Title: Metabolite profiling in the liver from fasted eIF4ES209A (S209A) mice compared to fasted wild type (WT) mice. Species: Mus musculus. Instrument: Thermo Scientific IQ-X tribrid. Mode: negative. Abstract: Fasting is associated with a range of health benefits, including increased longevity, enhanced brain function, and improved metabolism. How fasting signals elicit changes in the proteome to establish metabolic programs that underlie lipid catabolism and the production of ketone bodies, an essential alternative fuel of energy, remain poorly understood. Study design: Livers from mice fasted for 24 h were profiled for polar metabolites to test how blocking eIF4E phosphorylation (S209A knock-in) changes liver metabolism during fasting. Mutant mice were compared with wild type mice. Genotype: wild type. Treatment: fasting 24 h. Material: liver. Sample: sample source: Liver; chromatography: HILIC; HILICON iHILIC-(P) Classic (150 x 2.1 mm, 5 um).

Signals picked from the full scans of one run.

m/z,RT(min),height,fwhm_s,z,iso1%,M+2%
288.620,1.55,1.0e5,6,-,-,-
745.481,1.55,8.5e4,9,-,-,-
746.487,1.55,8.4e4,7,1,47,-
277.156,1.55,7.3e4,6,-,-,-
721.481,1.55,7.2e4,10,-,-,-
459.260,1.55,6.7e4,6,-,-,-
719.465,1.55,6.6e4,14,1,65,-
239.129,1.55,6.4e4,9,-,-,-
195.051,1.55,5.5e4,10,-,-,-
595.319,1.55,5.5e4,6,-,-,-
310.683,1.55,5.4e4,6,-,-,-
638.331,1.55,4.7e4,7,-,-,-
96.286,1.55,4.3e4,9,-,-,-
93.617,1.55,4.0e4,12,-,-,-
378.159,1.55,3.4e4,9,-,-,-
229.108,1.55,3.2e4,6,-,-,-
518.243,1.58,1.7e5,7,1,33,-
484.274,1.58,1.7e5,7,-,-,-
614.331,1.58,1.5e5,10,-,-,-
697.481,1.58,1.5e5,10,-,-,-
756.555,1.58,1.4e5,12,1,50,-
242.140,1.58,1.3e5,7,-,-,-
698.487,1.58,1.3e5,10,1,39,-
643.289,1.58,1.2e5,9,-,-,-
243.171,1.58,1.0e5,6,-,-,-
671.466,1.58,9.5e4,12,1,38,-
309.207,1.58,7.7e4,12,-,-,-
197.118,1.58,7.3e4,9,-,-,-
695.466,1.58,7.0e4,10,1,51,-
440.265,1.58,6.9e4,6,-,-,-
814.524,1.58,6.7e4,12,-,-,-
90.951,1.58,6.7e4,10,-,-,-
792.537,1.58,6.4e4,13,-,-,-
722.487,1.58,6.1e4,10,1,68,-
343.213,1.58,5.9e4,10,-,-,-
345.265,1.58,5.5e4,6,-,-,-
838.523,1.58,5.2e4,9,-,-,-
850.561,1.58,5.0e4,10,1,57,-
212.075,1.58,4.5e4,35,-,-,-
90.953,1.58,4.4e4,9,-,-,-
419.257,1.58,4.0e4,7,-,-,-
390.232,1.58,4.0e4,6,-,-,-
802.560,1.58,4.0e4,9,-,-,-
91.062,1.58,3.4e4,6,-,-,-
260.132,1.58,3.0e4,7,-,-,-
93.619,1.58,2.7e4,10,-,-,-
232.171,1.58,2.7e4,7,-,-,-
167.071,1.58,2.6e4,12,-,-,-
285.126,1.60,2.0e5,7,-,-,-
185.118,1.60,1.5e5,13,-,-,-
188.075,1.60,1.5e5,7,-,-,-
317.212,1.60,8.3e4,7,-,-,-
799.561,1.60,8.2e4,12,1,53,-
420.229,1.60,7.2e4,6,-,-,-
175.098,1.60,5.3e4,9,-,-,-
542.253,1.60,4.8e4,6,-,-,-
664.419,1.60,3.9e4,7,-,-,-
240.124,1.60,3.8e4,6,-,-,-
218.049,1.60,3.5e4,10,-,-,-
207.012,1.62,1.1e5,6,-,-,-
213.113,1.62,9.7e4,10,-,-,-
357.681,1.62,5.2e4,9,-,-,-
116.025,1.62,4.5e4,7,-,-,-
403.249,1.62,3.5e4,9,-,-,-
486.330,1.62,3.4e4,6,-,-,-
251.565,1.62,3.2e4,6,-,-,-
242.160,1.65,2.0e5,7,2,23,-
256.639,1.65,1.6e5,7,-,-,-
585.305,1.65,1.5e5,7,-,-,-
485.682,1.65,1.5e5,10,-,-,-
127.076,1.65,1.4e5,6,-,-,-
184.098,1.65,1.2e5,6,-,-,-
251.610,1.65,1.2e5,7,2,25,-
489.322,1.65,1.1e5,10,1,26,-
192.063,1.65,1.0e5,7,-,-,-
404.186,1.65,9.6e4,6,-,-,-
132.057,1.65,9.3e4,6,-,-,-
617.273,1.65,7.6e4,7,-,-,-
303.163,1.65,6.8e4,7,-,-,-
130.041,1.65,6.3e4,7,-,-,-
229.145,1.65,5.9e4,9,-,-,-
222.119,1.65,5.9e4,6,-,-,-
504.227,1.65,5.7e4,7,-,-,-
445.245,1.65,5.2e4,6,-,-,-
823.562,1.65,5.1e4,13,-,-,-
297.171,1.65,5.1e4,16,-,-,-
457.296,1.65,5.0e4,16,-,-,-
561.310,1.65,4.3e4,9,-,-,-
315.625,1.65,4.1e4,6,-,-,-
125.036,1.65,3.4e4,13,-,-,-
297.207,1.65,2.8e4,6,-,-,-
473.682,1.67,1.7e5,10,-,-,-
348.149,1.67,1.6e5,6,-,-,-
474.690,1.67,1.5e5,7,2,56,-
142.602,1.67,1.2e5,6,-,-,-
209.990,1.67,1.2e5,6,-,-,-
214.029,1.67,1.2e5,6,-,-,-
675.338,1.67,6.7e4,7,-,-,-
263.140,1.67,6.2e4,6,-,-,-
462.183,1.67,5.4e4,6,-,-,-
364.188,1.67,4.8e4,7,-,-,-
387.172,1.67,4.4e4,6,-,-,-
142.070,1.70,2.1e5,6,-,-,-
257.176,1.70,2.1e5,9,-,-,-
186.059,1.70,1.7e5,6,-,-,-
377.197,1.70,9.7e4,14,-,-,-
199.007,1.70,9.1e4,6,-,-,-
228.124,1.70,8.9e4,6,-,-,-
263.131,1.70,8.5e4,6,-,-,-
208.065,1.72,2.0e5,6,-,-,-
296.164,1.72,1.9e5,9,2,38,-
229.156,1.72,1.4e5,7,-,-,-
279.102,1.72,4.0e4,6,-,-,-
295.156,1.74,1.8e5,7,-,-,-
461.682,1.74,1.5e5,10,-,-,-
314.173,1.74,1.3e5,7,-,-,-
379.140,1.74,1.2e5,9,-,-,-
309.280,1.74,1.2e5,6,-,-,-
149.061,1.74,1.1e5,6,-,-,-
120.057,1.74,1.1e5,6,-,-,-
208.028,1.74,1.1e5,6,-,-,-
303.660,1.74,1.1e5,7,-,-,-
528.264,1.74,9.4e4,7,-,-,-
329.197,1.74,9.3e4,6,-,-,-
102.056,1.74,9.1e4,60,-,-,-
116.035,1.74,9.1e4,7,-,-,-
593.335,1.74,8.8e4,7,1,52,-
118.041,1.74,8.3e4,10,-,-,-
359.168,1.74,8.2e4,6,-,-,-
125.097,1.74,8.2e4,7,-,-,-
661.359,1.74,8.0e4,7,-,-,-
592.305,1.74,7.9e4,6,-,-,-
238.109,1.74,7.6e4,47,-,-,-
187.098,1.74,7.5e4,13,-,-,-
763.560,1.74,7.3e4,9,-,-,-
171.066,1.74,7.0e4,26,-,-,-
375.181,1.74,6.9e4,11,-,-,-
183.103,1.74,6.7e4,23,-,-,-
199.098,1.74,6.4e4,7,-,-,-
241.108,1.74,6.2e4,10,-,-,-
464.312,1.74,6.1e4,6,-,-,-
393.264,1.74,5.5e4,7,-,-,-
305.177,1.74,4.6e4,9,-,-,-
221.006,1.77,2.3e5,6,-,-,-
330.134,1.77,2.3e5,7,2,24,-
242.140,1.77,1.9e5,7,-,-,-
498.262,1.77,1.9e5,7,-,-,-
466.294,1.77,1.7e5,7,-,-,-
995.604,1.77,1.7e5,9,1,44,-
148.924,1.77,1.6e5,17,-,-,-
128.821,1.77,1.5e5,7,-,-,-
461.291,1.77,1.5e5,9,-,-,-
122.036,1.77,1.3e5,6,-,-,-
568.305,1.77,1.3e5,6,-,-,-
331.191,1.77,1.3e5,6,-,-,-
307.761,1.77,1.3e5,6,-,-,-
128.824,1.77,1.2e5,7,-,-,-
203.092,1.77,1.1e5,9,-,-,-
499.307,1.77,1.1e5,11,-,-,-
483.275,1.77,1.1e5,7,-,-,-
133.933,1.77,1.1e5,7,-,-,-
331.142,1.77,1.0e5,6,-,-,-
536.267,1.77,9.5e4,6,-,-,-
725.372,1.77,9.2e4,7,-,-,-
389.270,1.77,9.0e4,7,-,-,-
447.311,1.77,8.2e4,7,-,-,-
333.207,1.77,8.2e4,7,-,-,-
297.134,1.77,8.1e4,7,-,-,-
218.828,1.77,7.6e4,10,-,-,-
511.219,1.77,7.4e4,6,-,-,-
436.283,1.77,6.4e4,6,-,-,-
109.041,1.77,6.3e4,9,-,-,-
109.942,1.77,6.3e4,14,-,-,-
154.087,1.77,6.0e4,33,-,-,-
179.056,1.77,4.7e4,36,-,-,-
307.264,1.77,4.6e4,6,-,-,-
293.176,1.77,4.5e4,14,-,-,-
323.222,1.77,4.5e4,12,-,-,-
173.046,1.77,4.5e4,17,-,-,-
308.187,1.77,4.0e4,14,-,-,-
110.025,1.77,3.7e4,35,-,-,-
316.727,1.79,2.4e5,6,-,-,-
235.859,1.79,2.4e5,6,-,-,-
530.312,1.79,2.3e5,7,1,38,-
207.865,1.79,2.3e5,6,-,-,-
187.055,1.79,2.3e5,6,-,-,-
598.372,1.79,1.7e5,6,-,-,-
249.150,1.79,1.5e5,13,2,45,-
237.857,1.79,1.5e5,7,-,-,-
113.061,1.79,1.3e5,7,-,-,-
463.305,1.79,1.2e5,7,-,-,-
162.097,1.79,1.2e5,6,-,-,-
167.082,1.79,1.1e5,14,-,-,-
688.337,1.79,8.6e4,7,-,-,-
968.571,1.79,8.5e4,6,-,-,-
401.218,1.79,8.1e4,7,-,-,-
262.123,1.79,6.9e4,9,-,-,-
301.217,1.79,6.6e4,9,-,-,-
201.077,1.79,4.6e4,12,-,-,-
229.108,1.79,3.4e4,7,-,-,-
